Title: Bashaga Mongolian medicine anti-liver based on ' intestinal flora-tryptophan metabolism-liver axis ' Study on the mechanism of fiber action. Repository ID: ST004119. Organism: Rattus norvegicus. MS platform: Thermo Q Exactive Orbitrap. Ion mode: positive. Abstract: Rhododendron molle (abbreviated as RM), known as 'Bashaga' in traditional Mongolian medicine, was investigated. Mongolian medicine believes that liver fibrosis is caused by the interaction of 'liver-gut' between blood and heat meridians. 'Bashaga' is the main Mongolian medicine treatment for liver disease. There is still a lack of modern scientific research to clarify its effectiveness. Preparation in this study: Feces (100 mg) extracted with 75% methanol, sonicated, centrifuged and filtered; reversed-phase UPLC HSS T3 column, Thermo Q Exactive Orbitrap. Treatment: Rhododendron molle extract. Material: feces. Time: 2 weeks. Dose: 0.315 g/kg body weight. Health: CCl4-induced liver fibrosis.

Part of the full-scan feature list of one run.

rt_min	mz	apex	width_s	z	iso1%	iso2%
5.26	256.2997	2.0e6	9	-	-	-
5.26	593.3324	1.2e6	13	1	35	-
5.26	313.2371	9.8e5	17	1	18	-
5.26	393.3148	5.3e5	17	1	27	-
5.26	879.3395	3.4e5	9	-	-	-
5.26	588.4311	2.9e5	13	-	-	-
5.26	225.1484	2.8e5	9	-	-	-
5.26	153.0110	2.4e5	78	-	-	-
5.30	425.3411	1.9e6	24	1	30	-
5.30	453.2997	9.8e5	20	1	35	-
5.30	435.2887	3.0e5	11	-	-	-
5.30	309.2785	2.9e5	9	-	-	-
5.33	801.3079	1.7e6	11	1	52	-
5.33	228.1958	1.7e6	13	-	-	-
5.33	150.0550	1.2e6	9	-	-	-
5.33	407.3306	7.5e5	22	1	31	-
5.33	363.3002	5.6e5	17	-	-	-
5.33	193.1588	3.9e5	22	-	-	-
5.33	250.1776	3.6e5	13	-	-	-
5.33	441.2826	2.5e5	15	-	-	-
5.33	211.1693	2.3e5	9	-	-	-
5.37	453.3359	2.4e6	11	1	32	-
5.37	485.3255	2.4e6	15	1	35	-
5.37	433.3312	2.2e6	13	1	32	-
5.37	383.2403	1.8e6	7	-	-	-
5.37	353.2301	1.3e6	31	-	-	-
5.37	517.3156	7.0e5	11	-	-	-
5.37	280.2634	6.3e5	15	-	-	-
5.37	385.2371	6.3e5	20	-	-	-
5.37	607.2508	5.6e5	11	-	-	-
5.37	298.2740	5.6e5	17	-	-	-
5.37	505.2979	5.0e5	11	-	-	-
5.37	307.2266	4.1e5	20	-	-	-
5.37	100.5104	3.7e5	80	-	-	-
5.37	286.2739	3.0e5	13	-	-	-
5.37	423.3610	2.8e5	17	-	-	-
5.37	294.2145	2.6e5	28	-	-	-
5.37	461.3623	2.6e5	13	-	-	-
5.37	393.2786	2.4e5	20	-	-	-
5.41	272.2582	1.7e6	9	-	-	-
5.41	277.2161	1.3e6	30	1	21	-
5.41	448.3896	4.6e5	13	-	-	-
5.41	849.3290	4.4e5	9	-	-	-
5.41	688.3741	4.0e5	11	-	-	-
5.41	111.5222	3.8e5	67	-	-	-
5.41	200.2280	3.4e5	31	-	-	-
5.41	296.2300	3.1e5	17	-	-	-
5.41	591.3163	2.8e5	9	-	-	-
5.41	427.3574	2.7e5	11	-	-	-
5.41	693.3302	2.3e5	11	-	-	-
5.41	462.3430	2.2e5	20	-	-	-
5.44	404.3268	1.3e6	13	-	-	-
5.44	441.2999	1.1e6	28	-	-	-
5.44	403.2843	6.5e5	9	-	-	-
5.44	412.2546	6.4e5	9	-	-	-
5.44	278.1961	2.7e5	74	-	-	-
5.48	653.2560	2.1e6	11	1	39	-
5.48	459.3096	1.2e6	32	1	32	-
5.48	529.2734	1.2e6	13	-	-	-
5.48	451.3174	1.1e6	9	-	-	-
5.48	193.0860	1.1e6	13	-	-	-
5.48	357.1703	1.0e6	11	-	-	-
5.48	359.3259	1.0e6	9	-	-	-
5.48	531.2737	8.2e5	9	-	-	-
5.48	203.1066	7.8e5	11	-	-	-
5.48	394.2952	7.4e5	9	-	-	-
5.48	412.2911	7.2e5	11	-	-	-
5.48	412.2330	5.8e5	24	-	-	-
5.48	533.3447	5.4e5	26	-	-	-
5.48	223.9884	4.9e5	96	-	-	-
5.48	444.3553	4.8e5	26	-	-	-
5.48	515.3345	4.5e5	39	-	-	-
5.48	222.1123	4.2e5	17	-	-	-
5.48	177.0910	3.5e5	11	-	-	-
5.48	543.3290	3.3e5	11	-	-	-
5.48	497.2881	3.2e5	26	-	-	-
5.48	155.1066	3.0e5	28	-	-	-
5.48	113.0170	2.8e5	50	-	-	-
5.48	211.0965	2.7e5	11	-	-	-
5.48	489.2835	2.7e5	54	-	-	-
5.48	213.1637	2.4e5	54	-	-	-
5.51	462.2359	2.0e6	9	-	-	-
5.51	111.0395	1.9e6	96	-	-	-
5.51	447.3101	1.7e6	13	1	26	-
5.51	487.3039	1.6e6	21	-	-	-
5.51	440.2542	1.5e6	9	1	24	-
5.51	512.3736	1.3e6	13	-	-	-
5.51	416.3142	9.7e5	13	-	-	-
5.51	529.3498	9.0e5	26	1	34	-
5.51	324.2017	7.7e5	9	-	-	-
5.51	286.3101	6.0e5	9	-	-	-
5.51	139.0179	5.2e5	83	-	-	-
5.51	473.2890	5.1e5	24	-	-	-
5.51	481.2753	4.8e5	15	-	-	-
5.51	531.3290	4.5e5	19	-	-	-
5.51	545.3441	4.2e5	22	-	-	-
5.51	123.0406	4.1e5	87	-	-	-
5.51	494.3626	4.0e5	9	-	-	-
5.51	500.3060	4.0e5	26	-	-	-
5.51	172.9564	4.0e5	76	-	-	-
